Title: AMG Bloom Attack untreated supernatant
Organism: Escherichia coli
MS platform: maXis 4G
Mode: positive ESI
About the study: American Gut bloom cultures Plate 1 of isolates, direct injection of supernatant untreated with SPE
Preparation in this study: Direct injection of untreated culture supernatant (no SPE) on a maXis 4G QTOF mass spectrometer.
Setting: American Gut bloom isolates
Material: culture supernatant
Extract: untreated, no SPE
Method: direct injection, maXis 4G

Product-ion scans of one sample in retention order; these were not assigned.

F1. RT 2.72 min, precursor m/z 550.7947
MZ	Relative intensity [%]
127.0877	5
133.0619	5
136.0771	30
155.0827	17
183.1516	10
213.0882	9
217.1358	13
230.1156	100
231.1185	11
235.1462	17
245.1307	10
263.1414	9
337.2265	11
365.2203	17

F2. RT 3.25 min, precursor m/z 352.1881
MZ	Relative intensity [%]
84.0425	4
123.0563	15
137.1103	5
149.0733	3
161.1100	3
179.1203	58
180.1125	5
194.1203	9
212.1392	3
235.0553	3
235.1086	100
236.1145	18
279.2090	4
352.1880	61

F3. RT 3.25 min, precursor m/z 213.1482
MZ	Relative intensity [%]
86.0923	13
106.0725	7
125.0692	7
138.9918	8
145.0974	6
155.0766	6
157.0816	6
158.0952	7
184.1180	8
185.1748	7
191.1149	7
195.0613	9
209.8760	7
213.1509	100

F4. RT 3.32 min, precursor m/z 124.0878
MZ	Relative intensity [%]
83.0610	12
84.9569	7
99.9441	4
100.0259	7
106.0744	17
116.9744	7
124.0888	100

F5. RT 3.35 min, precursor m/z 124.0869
MZ	Relative intensity [%]
79.0591	11
83.0592	19
99.9490	7
106.0743	32
107.0573	8
122.0245	10
124.0854	100

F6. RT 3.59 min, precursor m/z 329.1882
MZ	Relative intensity [%]
94.0279	8
130.0679	5
148.0781	96
149.0793	9
152.0357	6
197.1230	7
208.0988	90
209.0995	10
216.9977	5
250.0668	6
255.1410	5
278.1140	6
282.1603	7
329.1892	100

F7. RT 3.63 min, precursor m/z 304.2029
MZ	Relative intensity [%]
135.0945	6
137.0721	4
146.0662	4
162.0996	6
177.0883	9
190.0947	11
191.1015	4
218.0892	16
219.0977	13
220.1040	5
232.1060	5
248.1392	65
275.1630	11
304.2048	100

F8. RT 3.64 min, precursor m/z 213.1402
MZ	Relative intensity [%]
86.0932	2
112.0893	2
114.0874	2
121.0353	2
121.0611	2
121.0756	2
122.0851	24
123.0849	3
140.0825	2
147.9958	2
155.1649	2
195.1154	2
211.1198	2
213.1405	100

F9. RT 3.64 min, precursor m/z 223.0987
MZ	Relative intensity [%]
121.0316	10
149.0223	100
150.0276	18
166.1015	6
177.0574	19
178.0488	5
187.0262	7
191.0621	5
195.0742	5
197.0449	7
202.0740	7
204.1164	6
218.1303	5
219.1054	5

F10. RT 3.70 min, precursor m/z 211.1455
MZ	Relative intensity [%]
86.0990	14
98.0629	2
107.0081	3
110.0701	4
114.0905	5
122.0849	3
138.1303	4
139.0660	3
154.0747	6
155.1080	2
155.1577	4
166.0764	3
183.1497	5
211.1468	100

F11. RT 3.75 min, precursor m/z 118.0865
MZ	Relative intensity [%]
106.0308	14
118.0867	100

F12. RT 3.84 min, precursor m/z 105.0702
MZ	Relative intensity [%]
79.0549	14
105.0709	100

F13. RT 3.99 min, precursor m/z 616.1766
MZ	Relative intensity [%]
243.9389	12
245.9364	14
246.9215	18
466.0945	13
468.0959	13
482.1171	14
483.1267	12
497.1436	41
498.1485	90
499.1571	22
557.1663	78
558.1733	27
559.1778	14
616.1748	100

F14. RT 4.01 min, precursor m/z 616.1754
MZ	Relative intensity [%]
243.9433	5
245.9411	10
246.9237	7
248.9174	6
483.1244	7
496.1356	5
497.1473	25
498.1481	38
499.1484	10
555.1693	5
557.1633	49
558.1689	20
614.1909	9
616.1783	100

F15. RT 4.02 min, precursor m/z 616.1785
MZ	Relative intensity [%]
245.9352	8
246.9193	7
351.9586	5
481.1104	6
482.1186	6
483.1276	7
484.1357	6
497.1459	21
498.1521	27
499.1501	8
557.1666	38
558.1667	14
614.1824	9
616.1790	100

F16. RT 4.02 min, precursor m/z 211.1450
MZ	Relative intensity [%]
84.9606	4
86.0993	20
98.0542	5
114.0920	5
142.9469	5
151.9793	4
153.0503	4
153.9672	4
166.1272	4
169.0773	4
178.0700	5
183.1537	8
193.0746	5
211.1461	100

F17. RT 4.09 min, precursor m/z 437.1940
MZ	Relative intensity [%]
112.9978	16
126.1287	9
156.9894	9
190.0961	11
216.1579	13
222.0889	12
223.0883	9
264.1412	9
267.1181	11
315.8604	9
377.8375	11
391.2037	10
426.1705	11
437.1994	100

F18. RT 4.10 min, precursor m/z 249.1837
MZ	Relative intensity [%]
82.9649	10
115.0599	13
125.0839	12
130.0295	11
156.0952	10
162.0115	15
172.0154	11
178.0588	17
190.0422	12
197.0359	12
201.0845	16
207.1343	11
226.0502	10
249.1871	100

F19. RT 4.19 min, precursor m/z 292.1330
MZ	Relative intensity [%]
91.0555	30
104.0186	13
112.0912	10
136.1017	13
154.0676	13
154.9382	10
156.0741	11
171.0958	10
190.0343	8
196.1200	8
244.1138	10
245.1147	10
264.2095	10
292.1362	100

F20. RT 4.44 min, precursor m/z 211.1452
MZ	Relative intensity [%]
84.0479	3
86.0963	11
95.0636	3
98.0589	12
109.0347	2
136.0061	2
137.0712	2
138.1221	3
155.1567	2
168.0784	3
169.0756	2
183.1473	4
209.2587	2
211.1463	100

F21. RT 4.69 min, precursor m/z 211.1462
MZ	Relative intensity [%]
86.0975	19
98.0622	7
114.0934	10
117.0007	9
125.0700	6
138.1329	5
153.0620	6
154.0698	18
155.1577	14
164.0840	6
169.0803	9
179.0564	8
192.0617	7
211.1468	100

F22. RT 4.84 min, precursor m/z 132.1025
MZ	Relative intensity [%]
86.0985	100
113.9579	5
132.1037	50

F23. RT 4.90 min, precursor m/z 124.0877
MZ	Relative intensity [%]
80.0486	7
83.0580	8
84.9334	3
84.9639	6
97.9904	5
106.0512	4
106.0735	12
107.0159	6
107.0771	4
124.0887	100

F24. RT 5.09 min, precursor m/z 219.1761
MZ	Relative intensity [%]
131.0479	15
133.1008	12
135.0739	10
137.0780	18
147.0863	13
154.9337	8
157.0636	6
161.0856	11
163.1060	12
175.0383	16
178.1137	10
204.1456	8
219.1779	100

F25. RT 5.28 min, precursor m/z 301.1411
MZ	Relative intensity [%]
164.9392	8
172.9535	12
225.0535	9
235.9738	12
243.0600	12
245.0824	10
253.1290	9
256.9496	10
276.2720	8
283.1679	8
292.1692	11
299.1722	8
299.3549	12
301.1439	100

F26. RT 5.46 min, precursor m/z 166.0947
MZ	Relative intensity [%]
84.9487	6
86.0383	7
103.0530	6
120.0248	9
120.0810	33
121.0879	6
124.0877	100
125.0904	8
126.0670	6
131.9713	8
143.9970	12
145.0744	8
148.0777	6
166.0963	54

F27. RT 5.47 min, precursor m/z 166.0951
MZ	Relative intensity [%]
84.9577	7
97.0300	5
103.0562	9
105.0508	5
119.0862	3
120.0557	7
120.0824	39
121.0844	10
123.1012	6
124.0868	62
125.0701	6
139.0572	3
139.0831	6
166.0968	100

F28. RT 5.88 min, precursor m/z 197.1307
MZ	Relative intensity [%]
80.9490	10
98.0606	8
98.9871	4
124.1098	4
133.0712	5
169.1293	12
197.1290	100

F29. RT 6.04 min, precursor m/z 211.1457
MZ	Relative intensity [%]
83.0880	4
86.0984	11
98.0590	13
112.0606	5
114.0991	5
120.0904	5
139.1321	4
140.1484	4
149.9444	5
150.0663	5
165.0967	5
168.0817	6
169.0797	10
211.1465	100

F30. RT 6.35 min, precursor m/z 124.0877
MZ	Relative intensity [%]
107.0629	3
124.0882	100

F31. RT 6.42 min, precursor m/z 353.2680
MZ	Relative intensity [%]
75.0212	11
95.0184	10
120.0861	11
124.9363	7
140.9077	13
148.0867	9
234.0718	8
308.8141	9
327.9146	9
331.2952	9
333.3123	9
347.1457	9
351.2201	11
353.2715	100

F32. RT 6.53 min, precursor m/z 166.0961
MZ	Relative intensity [%]
80.0510	6
84.0434	5
103.0546	8
109.0674	4
120.0772	29
123.0785	5
124.0876	85
125.0710	17
126.0762	5
128.9850	6
139.0886	12
148.0732	5
166.0970	100

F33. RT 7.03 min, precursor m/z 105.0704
MZ	Relative intensity [%]
87.0592	11
105.0715	100

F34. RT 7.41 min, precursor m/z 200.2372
MZ	Relative intensity [%]
86.1013	7
109.0686	11
171.9716	11
177.9436	12
200.2398	100

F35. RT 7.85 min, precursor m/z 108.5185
MZ	Relative intensity [%]
86.9879	31
87.0053	100

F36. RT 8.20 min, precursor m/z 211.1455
MZ	Relative intensity [%]
123.0860	7
142.1617	5
151.1045	11
165.0888	9
168.0786	21
169.0883	6
170.1274	10
173.0976	5
183.1540	8
197.0945	10
211.1476	100

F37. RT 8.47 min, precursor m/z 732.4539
MZ	Relative intensity [%]
124.9403	14
167.9804	16
182.9816	12
185.9956	12
226.0186	8
299.1900	7
413.2067	28
435.1905	24
478.2252	8
479.2373	6
591.5128	13
592.4897	8
729.0058	7
732.4589	100

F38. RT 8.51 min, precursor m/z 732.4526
MZ	Relative intensity [%]
124.9381	7
142.9489	5
167.9806	14
185.9895	10
226.0227	6
299.1990	14
413.2029	19
414.2034	4
435.1875	13
478.2309	10
563.4684	5
591.5162	6
689.4116	6
732.4589	100

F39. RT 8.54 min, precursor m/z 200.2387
MZ	Relative intensity [%]
80.9429	5
129.0746	4
135.0890	4
140.0481	5
142.9348	6
142.9681	3
154.9638	4
155.9725	4
169.9480	5
177.9625	9
200.2403	100

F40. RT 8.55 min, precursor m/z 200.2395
MZ	Relative intensity [%]
121.0799	4
132.9617	4
145.0856	3
153.9576	3
157.1752	3
169.9465	2
175.9572	2
184.0953	5
200.2407	100

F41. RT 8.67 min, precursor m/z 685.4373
MZ	Relative intensity [%]
81.0704	4
83.0844	2
93.0717	2
109.1007	4
121.1017	3
135.1184	3
137.1320	2
164.0092	8
280.2652	5
311.2603	4
547.4731	100
548.4770	37
549.4880	14
685.4413	40

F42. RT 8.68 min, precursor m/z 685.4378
MZ	Relative intensity [%]
83.0862	4
95.0867	2
121.1056	5
149.1295	4
164.0067	9
237.2243	3
280.2637	9
311.2625	3
312.2656	3
547.4724	100
548.4810	28
549.4875	10
641.4183	4
685.4380	60

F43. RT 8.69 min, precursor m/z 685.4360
MZ	Relative intensity [%]
95.0865	3
164.0088	5
280.2684	5
543.4319	2
547.4725	100
548.4777	33
549.4838	8
550.4783	2
609.4043	2
641.4102	3
685.4380	78

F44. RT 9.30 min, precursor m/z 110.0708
MZ	Relative intensity [%]
78.9927	16
82.0654	15
88.0045	11
89.0038	14
97.0113	13
106.0140	23
106.0541	5
110.0690	100

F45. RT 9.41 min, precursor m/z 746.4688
MZ	Relative intensity [%]
124.9387	7
167.9772	7
185.9895	4
186.1240	4
263.9076	4
291.2223	4
413.1945	4
427.2188	11
435.1964	4
449.1996	4
478.2255	9
744.8312	5
744.8796	4
746.4673	100

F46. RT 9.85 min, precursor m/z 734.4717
MZ	Relative intensity [%]
124.9374	4
167.9799	21
185.9913	10
226.0258	4
299.2000	4
301.2167	4
413.2063	13
415.2230	8
435.1844	4
437.2111	3
478.2384	6
480.2461	7
691.4377	3
734.4741	100

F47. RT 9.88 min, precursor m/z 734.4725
MZ	Relative intensity [%]
124.9380	5
167.9827	9
185.9921	4
301.2136	6
355.2749	2
413.2047	7
415.2268	3
435.1886	5
437.2126	4
478.2333	7
480.2403	2
593.5113	2
691.4259	2
734.4730	100

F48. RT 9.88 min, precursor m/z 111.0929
MZ	Relative intensity [%]
99.5040	7
100.5136	6
111.0924	100

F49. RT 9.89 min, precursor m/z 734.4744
MZ	Relative intensity [%]
124.9386	6
167.9793	12
185.9935	4
226.0214	2
299.1976	2
301.2118	2
413.2084	3
414.2109	2
415.2300	3
435.1830	5
436.1924	3
478.2308	4
691.4274	3
734.4743	100

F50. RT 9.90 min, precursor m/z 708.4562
MZ	Relative intensity [%]
120.9668	64
121.1027	9
124.9380	10
164.0109	79
167.9839	12
185.9927	9
239.2387	10
387.1914	10
415.2290	15
549.4850	20
571.4780	25
669.4523	37
670.4394	9
708.4572	100

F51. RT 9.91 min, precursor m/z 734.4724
MZ	Relative intensity [%]
124.9377	11
142.9484	3
167.9807	20
185.9910	4
226.0265	3
302.2176	2
413.2124	6
414.2079	2
415.2296	7
435.1906	8
478.2364	4
593.5104	3
691.4325	4
734.4732	100

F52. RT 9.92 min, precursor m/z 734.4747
MZ	Relative intensity [%]
124.9379	12
167.9810	17
185.9919	6
226.0230	4
301.2118	9
413.2082	12
415.2201	5
435.1914	9
437.2066	6
478.2321	9
480.2470	4
593.5038	3
691.4374	4
734.4720	100

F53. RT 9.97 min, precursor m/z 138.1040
MZ	Relative intensity [%]
80.0480	6
93.0696	3
95.0620	4
97.0404	4
97.0781	6
122.0806	8
138.1039	100

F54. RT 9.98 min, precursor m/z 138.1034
MZ	Relative intensity [%]
110.0758	8
121.0792	16
122.0723	8
138.1047	100

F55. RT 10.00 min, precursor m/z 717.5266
MZ	Relative intensity [%]
81.0700	5
95.0845	4
120.9664	6
121.1012	4
164.0086	11
280.2659	8
311.2568	3
575.5035	100
576.5074	37
577.5098	9
671.4538	4
713.4886	7
714.4967	16
715.4938	4

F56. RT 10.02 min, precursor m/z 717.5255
MZ	Relative intensity [%]
83.0856	5
95.0852	3
97.1016	4
120.9642	4
121.1017	6
135.1157	6
164.0092	8
280.2656	4
575.5020	100
576.5055	36
577.5094	5
713.4891	8
714.4939	14
715.4954	5

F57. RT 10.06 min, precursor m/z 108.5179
MZ	Relative intensity [%]
77.9999	4
86.0064	19
87.0043	100
88.0062	3
95.0123	5
96.0094	70
97.0113	4
98.0117	4
99.0133	5
100.9424	2
105.0151	8
106.0148	8

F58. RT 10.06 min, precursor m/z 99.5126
MZ	Relative intensity [%]
74.9393	3
77.9960	4
79.0012	5
87.0045	35
88.0045	21
88.0250	9
89.0057	3
90.9463	6
96.0080	20
97.0096	100
97.0799	3
98.0087	17

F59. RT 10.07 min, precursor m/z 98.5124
MZ	Relative intensity [%]
77.9979	6
82.9972	2
86.0067	8
87.0045	100
88.0061	11
90.9475	3
95.0064	3
96.0095	72
97.0099	25

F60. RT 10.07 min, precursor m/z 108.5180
MZ	Relative intensity [%]
77.9992	10
86.0050	6
87.0043	100
95.0120	3
96.0100	65
97.0097	4
98.0125	2
99.9516	4
104.0178	3
105.0143	7
